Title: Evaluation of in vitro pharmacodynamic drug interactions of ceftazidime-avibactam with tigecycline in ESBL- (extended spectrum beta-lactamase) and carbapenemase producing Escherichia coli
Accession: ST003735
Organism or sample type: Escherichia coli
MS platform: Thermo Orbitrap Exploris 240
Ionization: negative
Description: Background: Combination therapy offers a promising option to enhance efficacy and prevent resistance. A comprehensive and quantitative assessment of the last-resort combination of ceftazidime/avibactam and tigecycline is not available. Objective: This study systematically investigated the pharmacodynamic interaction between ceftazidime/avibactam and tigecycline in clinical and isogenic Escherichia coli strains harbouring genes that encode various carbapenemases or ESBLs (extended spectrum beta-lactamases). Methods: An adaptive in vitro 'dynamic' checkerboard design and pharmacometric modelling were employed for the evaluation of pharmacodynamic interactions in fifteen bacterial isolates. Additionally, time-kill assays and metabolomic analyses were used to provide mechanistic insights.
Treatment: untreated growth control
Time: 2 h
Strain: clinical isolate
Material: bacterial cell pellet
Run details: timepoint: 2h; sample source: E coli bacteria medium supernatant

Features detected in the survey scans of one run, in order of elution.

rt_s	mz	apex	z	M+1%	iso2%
433	61.0181	2.1e6	-	-	-
433	83.0251	3.4e5	-	-	-
433	249.9199	2.5e5	-	-	-
433	236.9713	9.1e4	-	-	-
434	173.8313	3.6e5	-	-	-
434	234.9759	2.2e5	-	-	-
435	156.9910	9.0e5	-	-	-
435	283.0285	1.1e5	-	-	-
435	115.0595	1.0e5	-	-	-
435	217.0031	1.7e6	1	7	-
435	240.9697	2.3e5	1	8	64
435	179.0382	1.3e5	-	-	-
436	197.8523	7.2e5	1	8	24
436	195.8553	6.6e5	-	-	-
436	235.9737	4.1e5	-	-	-
436	201.8483	1.6e5	-	-	-
436	244.9653	1.0e5	-	-	-
436	229.0830	7.8e4	-	-	-
436	171.8343	6.0e5	-	-	-
436	247.9437	2.6e5	-	-	-
436	242.9270	1.5e5	-	-	-
436	249.9408	1.5e5	-	-	-
437	367.8928	1.6e5	-	-	-
437	365.8958	1.5e5	-	-	-
437	297.8692	9.4e4	-	-	-
438	201.8022	3.0e5	-	-	-
438	202.0263	2.8e5	-	-	-
438	193.8156	2.2e5	-	-	-
438	187.8611	2.2e5	-	-	-
438	261.8924	1.9e5	-	-	-
438	157.8628	1.0e5	-	-	-
438	244.9240	9.4e4	-	-	-
438	132.8680	9.6e5	-	-	-
438	153.8687	7.2e5	-	-	-
438	155.8658	4.5e5	-	-	-
438	190.8594	2.8e5	-	-	-
438	134.8662	2.5e5	-	-	-
438	192.8564	1.5e5	-	-	-
438	189.8582	1.3e5	-	-	-
438	154.8689	8.3e4	-	-	-
438	186.8642	7.2e4	-	-	-
439	176.8262	1.7e6	-	-	-
439	134.8948	1.5e6	-	-	-
439	174.8272	1.3e6	-	-	-
439	164.8363	1.0e6	-	-	-
439	155.9111	9.0e5	-	-	-
439	134.8650	5.4e5	-	-	-
439	136.8918	4.1e5	-	-	-
439	204.0878	3.9e5	-	-	-
439	175.8284	3.7e5	-	-	-
439	329.1527	2.9e5	1	20	41
439	136.8633	2.2e5	-	-	-
439	241.0305	2.1e5	1	13	55
439	135.8949	1.7e5	-	-	-
439	178.8232	1.7e5	-	-	-
439	171.0663	1.0e5	-	-	-
439	85.9996	7.9e4	-	-	-
439	178.8266	7.2e4	-	-	-
440	189.8615	3.6e5	-	-	-
440	158.8469	2.4e5	-	-	-
440	191.8589	1.9e5	-	-	-
440	263.8894	1.3e5	-	-	-
440	299.8661	1.3e5	-	-	-
440	256.8221	1.1e5	-	-	-
440	200.8058	7.9e4	-	-	-
440	284.7749	7.2e4	-	-	-
440	141.0171	1.9e6	-	-	-
440	167.8346	1.8e6	1	13	9
440	255.8222	1.6e6	-	-	-
440	257.8192	1.5e6	-	-	-
440	166.8351	1.1e6	1	19	41
440	166.8367	7.1e5	-	-	-
440	259.8162	4.2e5	-	-	-
440	186.9248	3.7e5	-	-	-
440	194.9059	3.4e5	-	-	-
440	219.8454	1.8e5	-	-	-
440	212.9957	1.5e5	-	-	-
440	221.8425	1.2e5	-	-	-
440	214.9928	1.1e5	-	-	-
440	258.8190	1.0e5	-	-	-
440	207.9789	7.5e4	-	-	-
440	387.0515	7.4e4	-	-	-
440	181.9529	7.2e4	-	-	-
440	195.9058	7.2e4	-	-	-
440	253.8268	7.1e4	-	-	-
441	159.9056	1.3e6	1	8	9
441	206.9746	1.3e5	-	-	-
441	265.0376	1.3e5	-	-	-
441	213.8799	8.8e4	-	-	-
441	61.0181	2.1e6	-	-	-
441	179.9557	1.7e5	-	-	-
442	94.9251	5.9e5	-	-	-
443	133.8872	1.2e5	-	-	-
443	132.8680	5.6e5	-	-	-
443	257.1144	4.7e5	1	17	-
444	134.8838	1.9e5	-	-	-
445	146.8669	2.1e5	-	-	-
446	170.9113	1.3e5	-	-	-
446	61.0182	1.6e6	-	-	-
446	144.8698	2.1e5	-	-	-
